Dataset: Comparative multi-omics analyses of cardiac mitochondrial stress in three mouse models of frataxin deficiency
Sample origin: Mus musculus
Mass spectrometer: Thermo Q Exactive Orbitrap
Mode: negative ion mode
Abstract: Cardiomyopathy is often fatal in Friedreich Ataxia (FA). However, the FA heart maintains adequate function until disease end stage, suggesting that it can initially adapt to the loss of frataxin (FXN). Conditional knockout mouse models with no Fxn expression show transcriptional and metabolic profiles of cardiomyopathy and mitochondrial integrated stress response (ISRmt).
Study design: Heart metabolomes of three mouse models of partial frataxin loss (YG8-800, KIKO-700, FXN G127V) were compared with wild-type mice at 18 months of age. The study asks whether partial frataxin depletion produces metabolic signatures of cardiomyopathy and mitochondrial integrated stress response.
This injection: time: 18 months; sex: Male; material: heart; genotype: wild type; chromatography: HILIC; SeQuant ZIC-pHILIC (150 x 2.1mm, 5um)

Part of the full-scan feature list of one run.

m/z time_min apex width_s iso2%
215.033 8.99 1.3e5 15 -
249.126 8.99 4.6e4 9 -
237.098 8.99 2.6e4 26 -
119.039 8.99 2.4e4 22 -
248.034 8.99 2.3e4 11 -
284.267 8.99 2.3e4 90 -
119.039 8.99 2.0e4 31 -
185.045 8.99 1.9e4 60 -
153.067 8.99 1.7e4 21 -
106.041 8.99 1.6e4 30 -
203.067 8.99 1.5e4 7 -
217.029 9.01 4.7e4 15 -
327.129 9.01 2.9e4 12 -
166.054 9.01 2.4e4 81 -
218.999 9.01 2.3e4 47 -
218.103 9.01 1.7e4 40 -
191.010 9.01 1.4e4 20 -
213.186 9.01 1.4e4 6 -
220.996 9.03 7.3e4 78 -
187.010 9.03 5.5e4 84 -
272.054 9.03 5.2e4 11 -
140.986 9.03 5.2e4 16 -
338.056 9.03 5.0e4 14 -
242.052 9.03 3.4e4 17 -
168.041 9.03 1.7e4 35 -
83.014 9.03 1.7e4 73 -
169.025 9.03 1.6e4 7 -
262.069 9.05 9.6e4 14 -
118.969 9.05 4.3e4 52 -
180.096 9.05 2.8e4 16 -
360.016 9.05 2.2e4 41 -
246.057 9.05 1.8e4 9 -
130.060 9.05 1.8e4 22 -
185.057 9.05 1.6e4 14 -
120.066 9.07 1.1e5 15 -
420.058 9.07 3.6e4 10 -
322.078 9.07 3.4e4 12 -
158.126 9.07 2.3e4 100 -
138.023 9.07 2.2e4 12 -
299.073 9.07 2.1e4 9 -
344.072 9.07 1.9e4 7 -
538.998 9.07 1.9e4 38 -
148.023 9.07 1.8e4 11 -
119.031 9.07 1.7e4 33 -
166.072 9.09 1.2e5 17 -
202.987 9.09 1.1e5 90 -
112.988 9.09 5.8e4 48 -
132.982 9.09 5.0e4 47 -
178.978 9.09 3.4e4 47 -
118.041 9.09 3.2e4 110 -
94.925 9.09 2.8e4 15 -
149.035 9.09 2.1e4 76 -
238.025 9.09 2.0e4 14 -
100.012 9.09 2.0e4 41 -
188.035 9.09 1.9e4 49 -
197.045 9.09 1.7e4 5 -
183.041 9.09 1.4e4 14 -
112.012 9.09 1.3e4 29 -
359.014 9.11 1.1e5 35 -
170.833 9.11 8.8e4 14 -
98.967 9.11 6.9e4 26 -
92.928 9.11 4.2e4 16 -
356.964 9.11 2.2e4 39 -
111.045 9.11 1.9e4 29 -
361.012 9.11 1.8e4 15 -
334.970 9.11 1.7e4 25 -
153.055 9.11 1.7e4 23 -
196.025 9.11 1.6e4 22 -
106.981 9.11 1.5e4 12 -
374.992 9.13 9.8e4 29 -
172.830 9.13 5.0e4 12 -
130.042 9.13 4.5e4 16 -
159.077 9.13 4.3e4 17 -
125.991 9.13 2.9e4 15 -
343.037 9.13 2.7e4 17 -
216.994 9.13 1.8e4 25 -
205.025 9.13 1.5e4 7 -
119.947 9.15 1.3e5 35 -
381.009 9.15 8.7e4 43 -
168.836 9.15 6.7e4 12 -
441.017 9.15 5.7e4 26 -
274.962 9.15 4.3e4 44 -
159.102 9.15 2.7e4 81 -
138.039 9.15 1.9e4 30 -
201.077 9.15 1.4e4 9 -
283.028 9.17 1.4e5 47 17
194.955 9.17 5.3e4 44 -
121.944 9.17 5.1e4 20 -
182.950 9.17 3.4e4 16 -
258.984 9.17 3.0e4 35 -
278.088 9.17 1.7e4 7 -
146.063 9.17 1.3e4 7 -
209.969 9.19 9.0e4 18 -
176.981 9.19 7.6e4 41 -
456.995 9.19 4.9e4 25 -
157.062 9.19 3.6e4 39 -
282.981 9.19 3.0e4 14 -
94.981 9.19 2.5e4 64 -
124.988 9.19 2.5e4 10 -
137.010 9.19 1.9e4 63 -
